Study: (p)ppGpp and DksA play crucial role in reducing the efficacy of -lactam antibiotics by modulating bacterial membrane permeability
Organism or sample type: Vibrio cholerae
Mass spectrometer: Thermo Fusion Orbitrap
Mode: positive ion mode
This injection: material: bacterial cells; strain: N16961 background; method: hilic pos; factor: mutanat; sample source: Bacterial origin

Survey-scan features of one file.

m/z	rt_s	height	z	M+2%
975.096	215	1.5e4	-	-
320.288	215	1.2e4	-	-
391.284	215	1.1e4	-	-
760.945	215	8.1e3	-	-
480.280	215	8.0e3	-	-
269.144	215	7.1e3	-	-
556.275	215	7.0e3	-	-
492.158	215	6.1e3	-	-
652.039	215	5.9e3	-	-
123.092	215	5.5e3	-	-
268.830	215	5.5e3	-	-
146.081	215	5.2e3	-	-
322.055	216	2.7e4	-	-
573.109	216	2.3e4	1	-
578.126	216	1.6e4	-	-
590.136	216	1.4e4	-	-
920.138	216	1.3e4	1	-
306.978	216	1.1e4	-	-
881.161	216	1.1e4	-	-
269.034	216	1.0e4	-	-
289.054	216	8.7e3	-	-
554.167	216	5.9e3	-	-
137.026	218	2.0e4	-	-
137.066	218	1.6e4	-	-
137.061	218	1.0e4	-	-
307.106	218	9.5e3	-	-
216.159	218	6.7e3	-	-
385.342	220	4.0e4	1	-
233.150	220	2.7e4	-	-
800.107	222	3.8e4	1	47
210.076	222	9.6e3	-	-
574.141	222	8.3e3	-	-
536.185	222	8.2e3	-	-
451.144	222	7.2e3	-	-
258.279	222	7.0e3	-	-
423.149	222	6.8e3	-	-
874.039	222	6.0e3	-	-
442.120	223	2.5e4	-	-
605.959	223	2.3e4	-	-
532.026	223	1.9e4	-	-
607.956	223	1.5e4	-	-
534.023	223	1.3e4	-	-
496.049	223	1.1e4	-	-
591.982	223	1.1e4	-	-
480.075	223	9.9e3	-	-
586.800	223	7.0e3	-	-
602.774	223	6.8e3	-	-
230.158	223	6.4e3	-	-
606.769	223	6.3e3	-	-
679.891	223	6.2e3	-	-
664.727	223	6.0e3	-	-
116.071	223	5.1e3	-	-
589.985	225	1.2e4	-	-
681.888	225	7.9e3	-	-
604.772	225	7.8e3	-	-
166.072	225	6.9e3	-	-
298.115	227	3.7e4	-	-
485.258	227	1.4e4	-	-
277.265	227	9.7e3	-	-
263.945	227	9.2e3	-	-
75.100	227	6.5e3	-	-
491.268	227	5.3e3	-	-
258.170	229	5.9e4	1	-
183.063	229	5.8e4	-	-
411.810	229	2.4e4	-	-
336.071	229	1.4e4	-	-
339.875	229	1.1e4	-	-
399.831	229	9.3e3	-	-
140.057	229	7.1e3	-	-
134.063	229	6.1e3	-	-
427.378	229	5.0e3	-	-
210.110	230	3.4e4	-	-
168.052	230	3.2e4	-	-
413.808	230	2.8e4	-	-
415.805	230	1.5e4	-	-
490.925	230	1.5e4	-	-
488.927	230	1.4e4	-	-
684.203	230	9.6e3	-	-
414.995	230	9.0e3	-	-
471.766	230	8.9e3	-	-
472.953	230	8.6e3	-	-
487.740	230	8.5e3	-	-
489.738	230	8.3e3	-	-
152.080	230	6.7e3	-	-
638.790	230	6.2e3	-	-
221.018	230	6.1e3	-	-
549.694	230	5.8e3	-	-
514.759	230	5.7e3	-	-
84.045	230	5.2e3	-	-
290.171	230	5.1e3	-	-
211.995	232	2.4e4	-	-
155.068	232	2.3e4	-	-
325.088	232	2.2e4	-	-
395.836	232	2.1e4	-	-
545.699	232	1.4e4	-	-
547.696	232	1.1e4	-	-
181.047	232	1.0e4	-	-
290.086	232	8.9e3	-	-
550.070	232	8.7e3	-	-
457.109	232	8.4e3	-	-
247.971	232	8.1e3	-	-
474.951	232	7.2e3	-	-
334.112	232	6.8e3	-	-
167.068	232	6.5e3	-	-
200.023	232	6.4e3	-	-
377.831	232	6.1e3	-	-
135.030	232	5.9e3	-	-
438.829	232	5.5e3	-	-
218.154	232	5.4e3	-	-
565.668	232	5.1e3	-	-
303.106	234	6.8e4	1	-
153.054	234	5.1e4	-	-
191.010	234	2.9e4	-	-
397.834	234	2.1e4	-	-
184.047	234	1.9e4	-	-
248.018	234	1.6e4	-	-
210.062	234	1.4e4	-	-
561.673	234	1.4e4	-	-
219.003	234	1.2e4	-	-
337.878	234	1.1e4	-	-
197.115	234	1.0e4	-	-
306.117	234	9.7e3	-	-
257.943	234	9.5e3	-	-
156.052	234	8.9e3	-	-
543.702	234	8.9e3	-	-
379.993	234	8.7e3	-	-
263.100	234	7.9e3	-	-
635.605	234	7.1e3	-	-
440.827	234	6.7e3	-	-
619.631	234	6.3e3	-	-
485.743	234	5.3e3	-	-
182.078	236	1.4e4	-	-
153.041	236	1.3e4	-	-
563.670	236	1.1e4	-	-
559.676	236	6.9e3	-	-
193.014	236	5.8e3	-	-
695.561	236	5.3e3	-	-
154.084	238	1.7e4	-	-
170.096	238	8.0e3	-	-
759.222	238	6.5e3	-	-
227.175	238	6.0e3	-	-
375.834	238	5.9e3	-	-
460.269	238	5.5e3	-	-
510.327	238	5.4e3	-	-
430.244	239	1.1e4	-	-
664.457	239	7.3e3	-	-
281.259	239	7.0e3	-	-
440.859	239	6.2e3	-	-
90.055	239	5.7e3	-	-
250.201	241	5.1e4	-	-
395.142	241	2.6e4	-	-
353.222	241	2.5e4	-	-
243.183	241	1.7e4	-	-
857.576	241	1.2e4	-	-
300.138	241	1.1e4	-	-
534.291	241	1.0e4	-	-
598.418	241	9.9e3	-	-
366.926	241	8.3e3	-	-
863.567	241	7.3e3	-	-
306.264	241	6.9e3	-	-
284.295	241	6.2e3	-	-
277.020	241	6.0e3	-	-
771.861	241	5.9e3	-	-
184.181	241	5.1e3	-	-
234.178	243	3.3e4	-	-
318.720	243	2.4e4	-	-
287.780	243	2.4e4	-	-
83.061	243	2.0e4	-	-
292.994	243	1.6e4	-	-
815.717	243	1.3e4	-	-
836.646	243	1.3e4	-	-
821.708	243	1.2e4	-	-
845.596	243	1.1e4	-	-
269.099	243	9.4e3	-	-
862.531	243	7.5e3	-	-
813.720	243	6.6e3	-	-
924.358	243	6.4e3	-	-
901.432	243	6.1e3	-	-
282.279	243	5.3e3	-	-
372.658	243	5.2e3	-	-
844.635	243	5.1e3	-	-
138.066	245	5.5e4	-	-
338.688	245	4.0e4	-	-
410.623	245	2.9e4	-	-
139.915	245	2.4e4	-	-
94.065	245	2.2e4	-	-
536.166	245	1.6e4	-	-
859.573	245	1.3e4	-	-
866.526	245	1.3e4	-	-
309.227	245	9.9e3	-	-
528.538	245	9.7e3	-	-
448.254	245	9.2e3	-	-
121.040	245	8.8e3	-	-
878.505	245	7.7e3	-	-
215.125	245	7.5e3	-	-
342.087	245	7.2e3	-	-
889.452	245	6.6e3	-	-
848.554	245	6.3e3	-	-
855.578	245	6.3e3	-	-
349.733	245	6.1e3	-	-
564.481	245	6.0e3	-	-
823.706	245	5.7e3	-	-
512.174	245	5.5e3	-	-
262.180	245	5.3e3	-	-
222.796	245	5.1e3	-	-
890.413	245	5.1e3	-	-
121.086	246	4.0e4	-	-
487.178	246	2.2e4	-	-
408.626	246	1.7e4	-	-
194.139	246	1.3e4	-	-
398.644	246	1.2e4	-	-
861.570	246	1.2e4	-	-
864.528	246	1.2e4	-	-
843.599	246	1.0e4	-	-
882.500	246	1.0e4	-	-
284.047	246	9.9e3	-	-
259.165	246	9.2e3	-	-
820.672	246	8.5e3	-	-
304.743	246	8.5e3	-	-
255.243	246	8.1e3	-	-
801.740	246	8.1e3	-	-
906.387	246	7.5e3	-	-
927.317	246	7.2e3	-	-
908.384	246	7.0e3	-	-
899.434	246	6.7e3	-	-
556.275	246	6.4e3	-	-
884.497	246	6.2e3	-	-
752.929	246	6.1e3	-	-
925.319	246	5.6e3	-	-
141.913	246	5.6e3	-	-
98.060	246	5.4e3	-	-
686.201	246	5.2e3	-	-
943.290	246	5.0e3	-	-
246.784	248	2.6e4	-	-
242.077	248	2.3e4	-	-
322.714	248	2.2e4	-	-
273.048	248	1.8e4	-	-
188.825	248	1.7e4	-	-
213.847	248	1.7e4	-	-
838.643	248	1.5e4	-	-
840.640	248	1.3e4	-	-
365.707	248	1.2e4	-	-
454.605	248	1.2e4	-	-
880.502	248	1.1e4	-	-
887.455	248	1.0e4	-	-
282.222	248	9.8e3	-	-
511.575	248	8.4e3	-	-
297.121	248	8.3e3	-	-
903.429	248	8.1e3	-	-
826.663	248	6.7e3	-	-
381.217	248	6.7e3	-	-
847.593	248	6.6e3	-	-
494.228	248	6.4e3	-	-
136.105	248	5.4e3	-	-
427.378	248	5.3e3	-	-
205.086	248	5.3e3	-	-
394.347	248	5.1e3	-	-
140.002	250	5.0e4	-	-
334.693	250	3.9e4	-	-
123.079	250	3.7e4	-	-
116.891	250	1.7e4	-	-
361.712	250	1.5e4	-	-
822.669	250	1.3e4	-	-
482.559	250	1.1e4	-	-
378.675	250	1.1e4	-	-
885.458	250	9.6e3	-	-
842.638	250	9.4e3	-	-
841.601	250	8.9e3	-	-
337.314	250	7.9e3	-	-
419.671	250	7.6e3	-	-
571.531	250	7.6e3	-	-
799.743	250	7.5e3	-	-
148.060	250	6.4e3	-	-
883.460	250	6.1e3	-	-
827.625	250	5.3e3	-	-
336.691	252	6.0e4	-	-
320.717	252	3.8e4	-	-
264.755	252	2.7e4	-	-
487.288	252	1.8e4	-	-
345.739	252	1.2e4	-	-
248.781	252	1.1e4	-	-
495.601	252	1.0e4	-	-
452.322	252	8.3e3	-	-
156.984	252	7.3e3	-	-
423.666	252	7.2e3	-	-
340.007	252	7.1e3	-	-
530.535	252	7.0e3	-	-
922.361	252	6.7e3	-	-
131.082	252	6.6e3	-	-
413.940	252	6.2e3	-	-
578.318	252	5.7e3	-	-
929.314	252	5.2e3	-	-
600.473	252	5.1e3	-	-
176.875	252	5.0e3	-	-
262.758	254	5.9e4	-	-
244.787	254	2.7e4	-	-
96.922	254	2.2e4	-	-
289.777	254	1.8e4	-	-
266.075	254	1.8e4	-	-
472.577	254	1.6e4	-	-
340.686	254	1.4e4	-	-
355.981	254	1.3e4	-	-
681.484	254	1.2e4	-	-
437.642	254	1.2e4	-	-
526.541	254	9.3e3	-	-
429.914	254	9.3e3	-	-
380.673	254	9.1e3	-	-
376.678	254	8.4e3	-	-
513.572	254	7.7e3	-	-
904.390	254	7.4e3	-	-
357.979	254	6.9e3	-	-
268.831	254	6.6e3	-	-
450.611	254	6.6e3	-	-
188.128	254	6.4e3	-	-
291.775	254	6.3e3	-	-
200.184	254	5.9e3	-	-
696.371	254	5.7e3	-	-
931.311	254	5.7e3	-	-
362.974	254	5.6e3	-	-
871.481	254	5.4e3	-	-
394.649	255	2.9e4	-	-
412.621	255	2.8e4	-	-
470.579	255	2.6e4	-	-
484.556	255	2.1e4	-	-
363.710	255	1.9e4	-	-
414.618	255	1.3e4	-	-
347.736	255	1.1e4	-	-
497.598	255	8.9e3	-	-
247.094	255	8.5e3	-	-
354.226	255	8.2e3	-	-
260.088	255	8.0e3	-	-
431.911	255	7.9e3	-	-
302.746	255	7.4e3	-	-
309.247	255	7.2e3	-	-
236.915	255	7.1e3	-	-
645.463	255	5.7e3	-	-
94.930	255	5.7e3	-	-
499.596	255	5.4e3	-	-
389.095	255	5.2e3	-	-
114.894	257	4.5e4	-	-
396.647	257	2.5e4	-	-
486.553	257	2.2e4	-	-
188.068	257	1.2e4	-	-
170.854	257	1.0e4	-	-
148.097	257	1.0e4	-	-
302.146	257	6.7e3	-	-
266.753	257	6.6e3	-	-
548.506	257	5.8e3	-	-
81.045	257	5.6e3	-	-
260.761	259	5.2e4	-	-
392.652	259	1.6e4	-	-
466.585	259	1.2e4	-	-
452.608	259	1.2e4	-	-
421.668	259	1.1e4	-	-
562.483	259	1.0e4	-	-
306.834	259	9.4e3	-	-
172.094	259	9.2e3	-	-
232.902	259	8.3e3	-	-
324.711	259	7.7e3	-	-
382.764	259	7.6e3	-	-
215.845	259	7.4e3	-	-
456.603	259	7.3e3	-	-
298.097	259	6.8e3	-	-
357.240	259	6.3e3	-	-
622.439	259	6.3e3	-	-
868.523	259	6.0e3	-	-
262.180	259	5.3e3	-	-
186.828	261	3.1e4	-	-
202.144	261	2.4e4	-	-
618.444	261	1.2e4	-	-
194.946	261	1.2e4	-	-
610.184	261	1.1e4	-	-
558.489	261	1.1e4	-	-
372.249	261	1.1e4	-	-
263.139	261	8.6e3	-	-
268.878	261	8.2e3	-	-
435.645	261	7.5e3	-	-
556.491	261	6.8e3	-	-
273.803	261	6.6e3	-	-
569.534	261	5.8e3	-	-
189.890	261	5.1e3	-	-
198.185	261	5.0e3	-	-
175.002	262	5.2e4	-	-
268.104	262	3.7e4	-	-
775.855	262	2.7e4	-	-
402.212	262	2.1e4	-	-
796.785	262	2.1e4	-	-
817.714	262	2.1e4	-	-
794.787	262	2.0e4	-	-
777.852	262	1.9e4	-	-
819.711	262	1.9e4	-	-
773.858	262	1.8e4	-	-
798.782	262	1.7e4	-	-
754.926	262	1.6e4	-	-
756.923	262	1.5e4	-	-
81.053	262	1.1e4	-	-
779.849	262	1.1e4	-	-
800.779	262	1.0e4	-	-
150.006	262	1.0e4	-	-
326.110	262	9.2e3	-	-
